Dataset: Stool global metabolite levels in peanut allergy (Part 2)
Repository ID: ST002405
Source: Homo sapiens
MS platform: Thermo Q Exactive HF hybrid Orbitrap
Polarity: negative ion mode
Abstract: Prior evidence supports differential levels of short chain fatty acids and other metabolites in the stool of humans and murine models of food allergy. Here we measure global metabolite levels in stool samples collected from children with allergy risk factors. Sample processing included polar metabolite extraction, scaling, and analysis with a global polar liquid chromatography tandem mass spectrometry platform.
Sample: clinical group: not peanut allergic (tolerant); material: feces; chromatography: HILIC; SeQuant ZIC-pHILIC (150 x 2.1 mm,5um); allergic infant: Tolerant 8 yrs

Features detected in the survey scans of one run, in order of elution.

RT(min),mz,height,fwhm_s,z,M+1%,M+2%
3.41,435.311,2.0e5,15,-,-,-
3.41,247.083,1.7e5,16,-,-,-
3.41,202.092,1.7e5,12,-,-,-
3.41,204.044,1.7e5,11,-,-,-
3.41,370.096,1.0e5,11,-,-,-
3.41,159.102,9.7e4,15,-,-,-
3.41,380.081,8.9e4,13,-,-,-
3.41,399.261,8.4e4,16,-,-,-
3.41,186.081,8.2e4,18,-,-,-
3.41,257.130,8.1e4,17,-,-,-
3.41,323.150,7.5e4,14,-,-,-
3.41,179.071,6.8e4,8,-,-,-
3.41,198.062,6.8e4,7,-,-,-
3.41,203.100,6.7e4,15,-,-,-
3.41,96.969,5.4e4,27,-,-,-
3.41,501.322,5.2e4,9,-,-,-
3.41,226.108,4.5e4,12,-,-,-
3.41,401.255,4.5e4,11,-,-,-
3.44,514.284,2.6e5,13,1,36,-
3.44,204.091,2.1e5,13,-,-,-
3.44,238.557,2.1e5,9,-,-,-
3.44,194.988,2.1e5,11,-,-,-
3.44,239.129,1.8e5,16,-,-,-
3.44,378.203,1.8e5,17,-,-,-
3.44,220.097,1.7e5,7,-,-,-
3.44,465.322,1.7e5,29,-,-,-
3.44,235.184,1.6e5,9,-,-,-
3.44,73.028,1.6e5,13,-,-,-
3.44,211.134,1.5e5,30,-,-,-
3.44,375.102,1.5e5,9,-,-,-
3.44,232.119,1.3e5,7,-,-,-
3.44,200.068,1.3e5,11,-,-,-
3.44,295.113,1.3e5,9,-,-,-
3.44,405.192,1.2e5,18,-,-,-
3.44,325.202,1.2e5,28,-,-,-
3.44,234.155,1.1e5,11,-,-,-
3.44,363.218,1.1e5,11,-,-,-
3.44,227.581,1.0e5,8,-,-,-
3.44,235.018,8.9e4,9,-,-,-
3.44,429.272,8.7e4,11,-,-,-
3.44,257.151,8.4e4,13,-,-,-
3.44,341.197,8.1e4,25,-,-,-
3.44,255.115,7.7e4,14,-,-,-
3.44,195.030,7.4e4,7,-,-,-
3.44,409.190,7.4e4,19,-,-,-
3.44,245.147,6.8e4,13,-,-,-
3.44,269.140,6.6e4,9,-,-,-
3.44,269.114,6.2e4,7,-,-,-
3.48,267.160,1.8e5,15,-,-,-
3.48,392.219,1.5e5,9,-,-,-
3.48,451.342,1.5e5,15,-,-,-
3.48,199.025,1.4e5,11,-,-,-
3.48,371.244,1.3e5,13,-,-,-
3.48,262.122,1.3e5,11,-,-,-
3.48,277.108,1.1e5,9,-,-,-
3.48,243.102,1.0e5,7,-,-,-
3.48,227.093,9.1e4,20,-,-,-
3.48,325.141,8.4e4,6,-,-,-
3.48,213.113,8.3e4,9,-,-,-
3.48,256.168,7.3e4,23,-,-,-
3.48,340.224,7.2e4,15,-,-,-
3.48,209.118,6.1e4,20,-,-,-
3.48,331.191,6.0e4,15,-,-,-
3.48,223.134,6.0e4,22,-,-,-
3.50,201.022,2.6e5,7,-,-,-
3.50,138.056,2.1e5,9,-,-,-
3.50,273.125,1.4e5,7,-,-,-
3.50,221.101,1.3e5,19,-,-,-
3.50,233.102,1.2e5,18,-,-,-
3.50,204.107,1.1e5,8,-,-,-
3.50,214.094,9.0e4,8,-,-,-
3.50,297.146,7.3e4,20,-,-,-
3.50,263.628,6.7e4,8,-,-,-
3.50,245.139,6.0e4,16,-,-,-
3.50,397.259,5.3e4,13,-,-,-
3.54,305.169,2.9e5,8,-,-,-
3.54,115.053,2.6e5,8,-,-,-
3.54,163.105,2.4e5,13,-,-,-
3.54,176.113,2.3e5,11,-,-,-
3.54,189.076,2.3e5,8,-,-,-
3.54,324.127,2.1e5,7,-,-,-
3.54,337.177,2.1e5,11,-,-,-
3.54,175.105,1.8e5,9,-,-,-
3.54,212.041,1.8e5,9,2,34,-
3.54,437.327,1.7e5,13,-,-,-
3.54,197.082,1.7e5,9,-,-,-
3.54,233.147,1.6e5,25,-,-,-
3.54,241.099,1.5e5,13,-,-,-
3.54,171.102,1.5e5,25,-,-,-
3.54,199.097,1.5e5,11,-,-,-
3.54,208.128,1.5e5,11,-,-,-
3.54,232.139,1.4e5,7,-,-,-
3.54,248.002,1.4e5,7,-,-,-
3.54,415.255,1.3e5,8,-,-,-
3.54,332.165,1.3e5,11,-,-,-
3.54,369.228,1.3e5,13,-,-,-
3.54,175.097,1.2e5,13,-,-,-
3.54,607.314,1.2e5,8,-,-,-
3.54,347.243,1.1e5,15,-,-,-
3.54,335.161,1.1e5,12,-,-,-
